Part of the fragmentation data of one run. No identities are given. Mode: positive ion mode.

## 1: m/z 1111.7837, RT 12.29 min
95.086 ; intensité 3 / 109.102 ; intensité 4 / 123.120 ; intensité 4 / 133.086 ; intensité 12 / 137.133 ; intensité 6 /
151.149 ; intensité 5 / 177.115 ; intensité 6 / 232.134 ; intensité 4 / 245.225 ; intensité 6 / 263.237 ; intensité 13 /
264.240 ; intensité 4 / 283.263 ; intensité 3 / 307.263 ; intensité 100 / 308.266 ; intensité 16 / 309.276 ; intensité 10 /
311.298 ; intensité 3 / 325.268 ; intensité 4 / 326.281 ; intensité 3 / 363.248 ; intensité 3 / 481.260 ; intensité 5 /
690.893 ; intensité 3 / 789.435 ; intensité 4 / 1009.586 ; intensité 8 / 1010.581 ; intensité 5 / 1107.761 ; intensité 7 /
1108.083 ; intensité 11 / 1108.285 ; intensité 5 / 1108.413 ; intensité 10 / 1108.775 ; intensité 12 / 1109.287 ; intensité 5 /
1109.431 ; intensité 3 / 1109.821 ; intensité 4 / 1111.783 ; intensité 81

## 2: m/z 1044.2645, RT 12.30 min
89.061 ; intensité 6 / 111.117 ; intensité 4 / 123.117 ; intensité 6 / 133.086 ; intensité 13 / 144.078 ; intensité 4 /
151.112 ; intensité 3 / 166.089 ; intensité 5 / 175.099 ; intensité 3 / 177.113 ; intensité 8 / 245.228 ; intensité 12 /
263.237 ; intensité 23 / 297.205 ; intensité 3 / 307.262 ; intensité 100 / 308.266 ; intensité 19 / 309.272 ; intensité 7 /
311.295 ; intensité 6 / 325.274 ; intensité 6 / 327.202 ; intensité 3 / 351.287 ; intensité 5 / 585.392 ; intensité 3 /
589.898 ; intensité 4 / 592.388 ; intensité 7 / 592.885 ; intensité 3 / 657.375 ; intensité 3 / 701.399 ; intensité 4 /
745.409 ; intensité 4 / 789.443 ; intensité 3 / 875.570 ; intensité 3 / 877.495 ; intensité 21 / 878.500 ; intensité 4 /
879.492 ; intensité 3 / 906.135 ; intensité 4 / 919.606 ; intensité 3 / 1040.730 ; intensité 4 / 1041.243 ; intensité 3 /
1044.267 ; intensité 4

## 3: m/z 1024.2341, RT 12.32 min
109.100 ; intensité 7 / 133.086 ; intensité 11 / 149.134 ; intensité 3 / 161.132 ; intensité 3 / 177.114 ; intensité 6 /
195.124 ; intensité 6 / 239.149 ; intensité 11 / 245.231 ; intensité 6 / 263.237 ; intensité 15 / 264.242 ; intensité 5 /
283.178 ; intensité 4 / 307.263 ; intensité 100 / 308.268 ; intensité 18 / 309.278 ; intensité 9 / 311.288 ; intensité 4 /
570.366 ; intensité 5 / 570.871 ; intensité 4 / 581.366 ; intensité 4 / 669.382 ; intensité 3 / 833.481 ; intensité 8 /
834.479 ; intensité 5 / 884.122 ; intensité 4 / 920.947 ; intensité 4 / 1020.033 ; intensité 28 / 1020.369 ; intensité 36 /
1020.703 ; intensité 33 / 1021.043 ; intensité 19 / 1021.373 ; intensité 14 / 1024.232 ; intensité 100

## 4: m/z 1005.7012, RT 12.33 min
81.072 ; intensité 3 / 89.061 ; intensité 7 / 109.103 ; intensité 4 / 133.088 ; intensité 15 / 161.135 ; intensité 3 /
177.113 ; intensité 11 / 189.167 ; intensité 3 / 195.122 ; intensité 6 / 239.147 ; intensité 5 / 245.228 ; intensité 5 /
246.229 ; intensité 4 / 263.236 ; intensité 11 / 281.253 ; intensité 3 / 283.176 ; intensité 5 / 307.262 ; intensité 100 /
308.268 ; intensité 28 / 327.205 ; intensité 3 / 333.279 ; intensité 4 / 351.289 ; intensité 4 / 699.462 ; intensité 4 /
787.523 ; intensité 3 / 865.640 ; intensité 7 / 904.567 ; intensité 3 / 1001.720 ; intensité 19 / 1002.134 ; intensité 3 /
1002.220 ; intensité 35 / 1002.724 ; intensité 57 / 1003.224 ; intensité 49 / 1003.730 ; intensité 42 / 1005.699 ; intensité 45

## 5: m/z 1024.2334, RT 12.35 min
89.063 ; intensité 3 / 95.085 ; intensité 3 / 133.089 ; intensité 8 / 177.113 ; intensité 4 / 195.122 ; intensité 5 /
210.118 ; intensité 4 / 239.150 ; intensité 3 / 245.229 ; intensité 6 / 263.237 ; intensité 15 / 283.176 ; intensité 4 /
289.253 ; intensité 4 / 307.265 ; intensité 99 / 308.268 ; intensité 30 / 309.277 ; intensité 7 / 311.291 ; intensité 4 /
327.203 ; intensité 3 / 570.366 ; intensité 3 / 570.866 ; intensité 5 / 581.352 ; intensité 4 / 744.498 ; intensité 3 /
833.480 ; intensité 6 / 834.473 ; intensité 7 / 877.502 ; intensité 3 / 1020.043 ; intensité 15 / 1020.376 ; intensité 24 /
1020.710 ; intensité 27 / 1021.049 ; intensité 20 / 1021.370 ; intensité 9 / 1021.708 ; intensité 6 / 1022.254 ; intensité 3 /
1022.728 ; intensité 5 / 1024.235 ; intensité 100

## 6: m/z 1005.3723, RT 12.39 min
109.102 ; intensité 4 / 133.085 ; intensité 25 / 177.112 ; intensité 5 / 195.125 ; intensité 6 / 245.228 ; intensité 7 /
263.235 ; intensité 14 / 264.246 ; intensité 3 / 283.173 ; intensité 6 / 289.254 ; intensité 4 / 307.200 ; intensité 4 /
307.264 ; intensité 100 / 308.267 ; intensité 23 / 309.281 ; intensité 6 / 311.294 ; intensité 4 / 351.289 ; intensité 6 /
525.283 ; intensité 4 / 585.400 ; intensité 3 / 875.588 ; intensité 4 / 904.561 ; intensité 5 / 906.282 ; intensité 3 /
910.669 ; intensité 4 / 1001.718 ; intensité 34 / 1002.223 ; intensité 50 / 1002.724 ; intensité 56 / 1003.126 ; intensité 3 /
1003.225 ; intensité 55 / 1003.732 ; intensité 46 / 1005.364 ; intensité 47

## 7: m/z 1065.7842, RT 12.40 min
109.101 ; intensité 5 / 111.118 ; intensité 4 / 121.102 ; intensité 4 / 133.084 ; intensité 5 / 144.078 ; intensité 6 /
147.118 ; intensité 5 / 151.151 ; intensité 3 / 166.090 ; intensité 4 / 177.113 ; intensité 6 / 177.164 ; intensité 3 /
188.101 ; intensité 4 / 239.150 ; intensité 4 / 245.226 ; intensité 10 / 246.229 ; intensité 5 / 263.236 ; intensité 20 /
307.264 ; intensité 100 / 308.267 ; intensité 21 / 309.279 ; intensité 6 / 311.295 ; intensité 7 / 325.278 ; intensité 4 /
351.292 ; intensité 3 / 614.385 ; intensité 5 / 614.896 ; intensité 5 / 745.420 ; intensité 3 / 787.518 ; intensité 3 /
877.502 ; intensité 4 / 921.531 ; intensité 17 / 922.528 ; intensité 9 / 927.640 ; intensité 5 / 965.560 ; intensité 3 /
1061.753 ; intensité 5 / 1062.255 ; intensité 4 / 1062.758 ; intensité 7 / 1063.277 ; intensité 4 / 1063.725 ; intensité 7 /
1064.060 ; intensité 16

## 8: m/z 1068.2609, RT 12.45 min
89.062 ; intensité 2 / 95.085 ; intensité 2 / 133.084 ; intensité 4 / 137.133 ; intensité 1 / 144.076 ; intensité 3 /
166.092 ; intensité 4 / 177.110 ; intensité 4 / 179.181 ; intensité 2 / 188.105 ; intensité 3 / 210.117 ; intensité 3 /
232.131 ; intensité 3 / 245.226 ; intensité 4 / 246.232 ; intensité 2 / 263.237 ; intensité 11 / 264.247 ; intensité 2 /
283.175 ; intensité 2 / 307.218 ; intensité 2 / 307.263 ; intensité 44 / 308.268 ; intensité 9 / 309.280 ; intensité 5 /
351.288 ; intensité 2 / 363.249 ; intensité 2 / 614.393 ; intensité 4 / 614.898 ; intensité 2 / 625.387 ; intensité 3 /
745.423 ; intensité 2 / 765.506 ; intensité 2 / 921.523 ; intensité 8 / 922.521 ; intensité 3 / 923.531 ; intensité 2 /
1064.059 ; intensité 2 / 1064.385 ; intensité 4 / 1064.734 ; intensité 4 / 1065.071 ; intensité 2 / 1065.773 ; intensité 2 /
1068.260 ; intensité 100

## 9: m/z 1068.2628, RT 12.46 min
89.060 ; intensité 2 / 95.088 ; intensité 2 / 133.086 ; intensité 4 / 147.120 ; intensité 2 / 166.090 ; intensité 2 /
177.111 ; intensité 2 / 232.130 ; intensité 3 / 245.223 ; intensité 7 / 263.237 ; intensité 10 / 264.243 ; intensité 4 /
307.263 ; intensité 43 / 308.269 ; intensité 10 / 309.277 ; intensité 4 / 311.293 ; intensité 2 / 325.271 ; intensité 3 /
341.728 ; intensité 2 / 363.247 ; intensité 2 / 614.390 ; intensité 3 / 614.893 ; intensité 3 / 615.388 ; intensité 2 /
625.392 ; intensité 3 / 625.895 ; intensité 2 / 745.424 ; intensité 2 / 789.444 ; intensité 3 / 921.525 ; intensité 10 /
922.532 ; intensité 2 / 923.519 ; intensité 2 / 928.623 ; intensité 2 / 963.619 ; intensité 2 / 1064.069 ; intensité 3 /
1064.398 ; intensité 4 / 1064.728 ; intensité 3 / 1065.073 ; intensité 2 / 1065.785 ; intensité 2 / 1066.287 ; intensité 2 /
1068.258 ; intensité 100

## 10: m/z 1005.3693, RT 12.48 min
89.062 ; intensité 4 / 95.087 ; intensité 8 / 133.087 ; intensité 16 / 135.121 ; intensité 5 / 166.089 ; intensité 4 /
177.116 ; intensité 5 / 195.126 ; intensité 6 / 239.153 ; intensité 5 / 245.225 ; intensité 4 / 246.230 ; intensité 4 /
263.238 ; intensité 17 / 264.241 ; intensité 5 / 283.175 ; intensité 8 / 307.263 ; intensité 100 / 308.271 ; intensité 25 /
309.266 ; intensité 6 / 327.203 ; intensité 4 / 351.291 ; intensité 4 / 569.314 ; intensité 5 / 699.450 ; intensité 4 /
822.606 ; intensité 4 / 865.644 ; intensité 5 / 905.045 ; intensité 5 / 905.551 ; intensité 4 / 905.935 ; intensité 4 /
1001.717 ; intensité 47 / 1002.221 ; intensité 47 / 1002.723 ; intensité 82 / 1003.229 ; intensité 60 / 1003.619 ; intensité 5 /
1003.726 ; intensité 47 / 1005.365 ; intensité 62

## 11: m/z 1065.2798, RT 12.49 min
89.060 ; intensité 8 / 133.088 ; intensité 11 / 144.081 ; intensité 3 / 163.142 ; intensité 4 / 166.091 ; intensité 3 /
175.146 ; intensité 3 / 177.112 ; intensité 4 / 188.105 ; intensité 3 / 195.127 ; intensité 3 / 245.228 ; intensité 10 /
263.238 ; intensité 25 / 264.239 ; intensité 4 / 305.243 ; intensité 3 / 307.262 ; intensité 100 / 308.267 ; intensité 21 /
309.275 ; intensité 5 / 311.293 ; intensité 3 / 351.291 ; intensité 3 / 614.384 ; intensité 6 / 614.894 ; intensité 5 /
625.389 ; intensité 5 / 625.889 ; intensité 3 / 701.404 ; intensité 5 / 789.448 ; intensité 3 / 921.527 ; intensité 16 /
922.529 ; intensité 6 / 927.611 ; intensité 3 / 928.154 ; intensité 3 / 965.540 ; intensité 5 / 1061.261 ; intensité 7 /
1061.757 ; intensité 11 / 1062.260 ; intensité 4 / 1062.773 ; intensité 6 / 1063.261 ; intensité 10 / 1063.732 ; intensité 10

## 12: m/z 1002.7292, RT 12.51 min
89.061 ; intensité 6 / 95.087 ; intensité 3 / 133.088 ; intensité 10 / 175.151 ; intensité 5 / 177.112 ; intensité 5 /
189.163 ; intensité 3 / 195.123 ; intensité 4 / 239.153 ; intensité 4 / 245.225 ; intensité 10 / 263.235 ; intensité 11 /
264.238 ; intensité 4 / 289.244 ; intensité 5 / 307.263 ; intensité 100 / 308.267 ; intensité 30 / 309.274 ; intensité 4 /
327.203 ; intensité 3 / 569.313 ; intensité 3 / 585.399 ; intensité 4 / 673.438 ; intensité 4 / 789.453 ; intensité 3 /
790.448 ; intensité 3 / 821.582 ; intensité 3 / 865.637 ; intensité 3 / 904.549 ; intensité 4 / 905.543 ; intensité 3 /
999.660 ; intensité 3 / 1000.695 ; intensité 3 / 1001.038 ; intensité 4 / 1002.727 ; intensité 68

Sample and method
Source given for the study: food metagenome
Mass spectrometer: maXis
Sample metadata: method: C18 reverse phase, positive ESI, maXis Impact HD; extract: ethanol-water; material: beverage
Project: GFOP - Food - Plate1-26;28
Accession: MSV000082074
